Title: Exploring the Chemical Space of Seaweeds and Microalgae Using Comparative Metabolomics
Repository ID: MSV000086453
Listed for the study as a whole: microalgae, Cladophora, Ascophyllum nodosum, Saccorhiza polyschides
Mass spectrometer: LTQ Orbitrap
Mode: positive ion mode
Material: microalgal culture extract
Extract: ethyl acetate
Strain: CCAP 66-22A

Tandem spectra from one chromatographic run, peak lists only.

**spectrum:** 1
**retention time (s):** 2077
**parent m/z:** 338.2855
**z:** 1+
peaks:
134.097 / 100.0%
135.100 / 6.6%
204.075 / 22.9%
210.129 / 11.4%
226.159 / 8.1%
266.191 / 23.2%
267.199 / 59.5%
268.203 / 8.6%
282.222 / 10.1%
338.286 / 8.5%

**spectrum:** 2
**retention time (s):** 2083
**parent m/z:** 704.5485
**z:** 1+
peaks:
204.073 / 29.2%
448.307 / 48.2%
449.054 / 12.2%
449.310 / 11.1%
456.369 / 42.9%
457.375 / 12.5%
466.318 / 69.0%
467.322 / 17.3%
474.380 / 100.0%
475.382 / 21.3%

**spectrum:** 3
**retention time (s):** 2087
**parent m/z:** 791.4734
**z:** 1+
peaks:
489.247 / 100.0%
490.251 / 20.6%
543.294 / 49.0%
544.298 / 13.2%

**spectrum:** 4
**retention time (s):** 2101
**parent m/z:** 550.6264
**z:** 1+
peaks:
204.068 / 2.4%
204.077 / 4.6%
294.067 / 1.8%
296.330 / 2.3%
298.346 / 59.2%
299.350 / 12.2%
449.074 / 2.0%
550.626 / 100.0%

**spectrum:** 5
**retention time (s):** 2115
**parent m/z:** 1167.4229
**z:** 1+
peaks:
869.114 / 9.3%
871.112 / 23.4%
887.124 / 45.2%
888.124 / 25.7%
889.122 / 100.0%
890.126 / 34.8%
974.590 / 9.2%
1105.383 / 10.8%
1147.411 / 8.6%
1149.409 / 14.3%

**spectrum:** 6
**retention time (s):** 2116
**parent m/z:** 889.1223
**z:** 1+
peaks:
449.055 / 5.9%
795.099 / 4.3%
805.086 / 4.3%
828.089 / 8.0%
829.091 / 4.9%
839.083 / 10.8%
857.101 / 5.7%
870.118 / 24.5%
871.112 / 100.0%
872.113 / 29.5%

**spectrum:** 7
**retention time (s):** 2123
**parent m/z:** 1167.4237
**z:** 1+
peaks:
869.117 / 8.3%
871.112 / 22.4%
872.118 / 7.6%
887.125 / 46.4%
888.125 / 23.7%
889.123 / 100.0%
890.126 / 32.3%
1105.383 / 9.0%
1147.410 / 9.2%
1149.408 / 16.1%

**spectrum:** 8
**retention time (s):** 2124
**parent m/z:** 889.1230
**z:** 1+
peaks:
329.917 / 4.9%
449.050 / 7.0%
609.272 / 4.3%
828.090 / 5.4%
829.088 / 4.4%
839.089 / 9.7%
840.096 / 4.5%
870.118 / 21.7%
871.113 / 100.0%
872.115 / 35.8%

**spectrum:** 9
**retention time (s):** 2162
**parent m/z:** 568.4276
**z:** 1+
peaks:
204.074 / 32.9%
257.151 / 7.8%
294.068 / 9.4%
338.261 / 39.8%
389.284 / 8.8%
418.911 / 7.0%
430.323 / 7.6%
449.027 / 13.5%
476.365 / 100.0%
511.378 / 8.0%

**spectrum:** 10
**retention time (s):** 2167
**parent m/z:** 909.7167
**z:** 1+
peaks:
329.904 / 3.0%
449.039 / 4.1%
613.480 / 100.0%
614.483 / 27.6%
627.528 / 4.1%
646.619 / 3.2%
653.475 / 41.7%
654.478 / 14.8%

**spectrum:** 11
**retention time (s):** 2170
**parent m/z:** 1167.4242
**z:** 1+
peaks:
869.117 / 11.1%
871.117 / 22.4%
872.121 / 9.0%
887.128 / 55.0%
888.129 / 28.2%
889.126 / 100.0%
890.128 / 36.6%
974.557 / 8.7%
1149.414 / 12.9%
1150.417 / 8.3%

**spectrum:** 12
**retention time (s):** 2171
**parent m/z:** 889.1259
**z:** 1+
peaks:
449.036 / 4.9%
609.272 / 3.9%
805.102 / 4.8%
828.087 / 5.1%
829.089 / 5.3%
839.091 / 12.0%
857.099 / 7.0%
870.121 / 22.9%
871.116 / 100.0%
872.117 / 28.9%

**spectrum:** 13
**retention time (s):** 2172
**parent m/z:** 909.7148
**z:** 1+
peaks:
294.068 / 3.3%
449.033 / 3.4%
613.480 / 100.0%
614.484 / 32.4%
627.533 / 4.6%
653.475 / 42.2%
654.479 / 15.1%
805.097 / 3.4%

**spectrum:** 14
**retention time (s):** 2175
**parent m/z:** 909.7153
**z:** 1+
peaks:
294.068 / 3.2%
449.040 / 4.1%
613.481 / 100.0%
614.484 / 32.8%
627.533 / 3.2%
653.476 / 42.8%
654.479 / 16.1%
805.102 / 3.3%

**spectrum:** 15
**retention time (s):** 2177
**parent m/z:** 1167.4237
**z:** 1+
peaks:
871.117 / 25.4%
872.119 / 9.6%
887.127 / 52.1%
888.129 / 27.6%
889.126 / 100.0%
890.129 / 39.5%
974.601 / 9.3%
1094.778 / 10.7%
1147.413 / 8.4%
1149.412 / 12.5%

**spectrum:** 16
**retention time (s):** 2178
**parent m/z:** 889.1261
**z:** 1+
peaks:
389.280 / 3.5%
449.051 / 3.7%
805.105 / 3.9%
828.093 / 5.0%
829.085 / 4.4%
839.092 / 9.7%
857.106 / 5.2%
870.122 / 20.4%
871.116 / 100.0%
872.118 / 29.7%

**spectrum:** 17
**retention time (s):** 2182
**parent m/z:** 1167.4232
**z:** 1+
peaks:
869.116 / 9.5%
871.116 / 22.2%
872.120 / 8.7%
887.128 / 50.4%
888.130 / 25.8%
889.126 / 100.0%
890.129 / 31.8%
974.578 / 7.8%
1095.625 / 7.3%
1149.412 / 15.3%

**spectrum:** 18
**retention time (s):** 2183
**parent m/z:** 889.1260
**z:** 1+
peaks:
449.046 / 4.6%
646.630 / 4.9%
828.094 / 3.7%
829.088 / 6.1%
839.088 / 10.1%
840.095 / 3.9%
857.101 / 4.5%
870.121 / 26.1%
871.116 / 100.0%
872.117 / 35.7%

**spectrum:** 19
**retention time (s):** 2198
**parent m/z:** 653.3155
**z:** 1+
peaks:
204.078 / 31.8%
256.793 / 5.5%
294.068 / 9.3%
329.925 / 5.8%
347.095 / 6.7%
389.266 / 6.6%
405.137 / 14.3%
449.061 / 11.6%
491.262 / 100.0%
492.267 / 26.5%

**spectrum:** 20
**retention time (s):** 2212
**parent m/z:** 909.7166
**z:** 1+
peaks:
449.058 / 3.7%
613.481 / 100.0%
614.484 / 29.9%
627.532 / 3.0%
653.476 / 39.5%
654.479 / 12.6%

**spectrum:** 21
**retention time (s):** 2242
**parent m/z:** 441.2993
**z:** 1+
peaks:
163.005 / 5.7%
174.195 / 5.7%
204.083 / 33.4%
256.863 / 6.2%
256.934 / 7.4%
286.247 / 5.9%
294.069 / 10.0%
301.768 / 6.5%
315.158 / 100.0%
316.162 / 10.6%

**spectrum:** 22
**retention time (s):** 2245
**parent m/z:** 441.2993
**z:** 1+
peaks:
204.085 / 39.9%
257.013 / 9.4%
294.069 / 10.8%
315.158 / 100.0%
316.161 / 11.7%
329.922 / 7.5%
356.181 / 7.5%
389.257 / 7.6%
389.298 / 8.2%
394.899 / 7.7%

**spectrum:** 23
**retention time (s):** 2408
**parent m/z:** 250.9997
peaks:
98.984 / 73.0%
174.992 / 100.0%
204.077 / 19.2%
204.162 / 4.4%

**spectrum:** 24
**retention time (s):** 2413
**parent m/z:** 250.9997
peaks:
98.984 / 69.5%
174.992 / 100.0%
204.077 / 15.1%

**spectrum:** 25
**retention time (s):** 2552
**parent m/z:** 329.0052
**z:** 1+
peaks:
98.984 / 14.5%
174.992 / 32.2%
176.989 / 14.5%
195.122 / 3.1%
204.076 / 6.6%
251.000 / 54.0%
252.003 / 11.1%
252.997 / 100.0%

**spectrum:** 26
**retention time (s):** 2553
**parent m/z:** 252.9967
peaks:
98.984 / 100.0%
152.918 / 4.7%
174.992 / 61.5%
176.989 / 62.9%
187.216 / 5.0%
204.077 / 29.3%
204.162 / 6.3%
206.910 / 4.6%
210.850 / 5.6%
212.251 / 5.2%

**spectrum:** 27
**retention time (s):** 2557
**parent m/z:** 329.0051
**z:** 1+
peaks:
98.984 / 11.1%
174.992 / 33.5%
176.989 / 13.9%
195.123 / 3.4%
204.077 / 7.0%
251.000 / 55.7%
252.003 / 11.6%
252.997 / 100.0%

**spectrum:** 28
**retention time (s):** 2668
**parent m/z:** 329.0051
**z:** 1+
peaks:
98.984 / 12.1%
174.992 / 31.9%
176.989 / 14.6%
195.123 / 4.6%
204.077 / 6.3%
251.000 / 55.3%
252.004 / 10.0%
252.997 / 100.0%

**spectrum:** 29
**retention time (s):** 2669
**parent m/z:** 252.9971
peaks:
83.061 / 5.1%
98.984 / 100.0%
109.039 / 4.7%
144.061 / 4.1%
162.874 / 4.0%
174.992 / 66.6%
176.989 / 52.9%
203.993 / 4.7%
204.077 / 27.8%
244.799 / 4.4%

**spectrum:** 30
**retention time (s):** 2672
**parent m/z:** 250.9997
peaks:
83.061 / 3.0%
98.984 / 70.1%
174.992 / 100.0%
204.076 / 13.2%

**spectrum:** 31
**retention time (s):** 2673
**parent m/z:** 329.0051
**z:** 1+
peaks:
98.984 / 12.7%
174.992 / 32.1%
176.989 / 14.1%
195.123 / 4.3%
204.072 / 6.1%
251.000 / 55.0%
252.003 / 10.5%
252.997 / 100.0%

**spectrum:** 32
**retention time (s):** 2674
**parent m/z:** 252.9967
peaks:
73.881 / 4.9%
94.110 / 4.8%
98.984 / 100.0%
138.846 / 5.0%
174.992 / 84.0%
175.995 / 7.3%
176.989 / 68.7%
204.074 / 33.8%
204.158 / 5.8%
245.022 / 5.0%
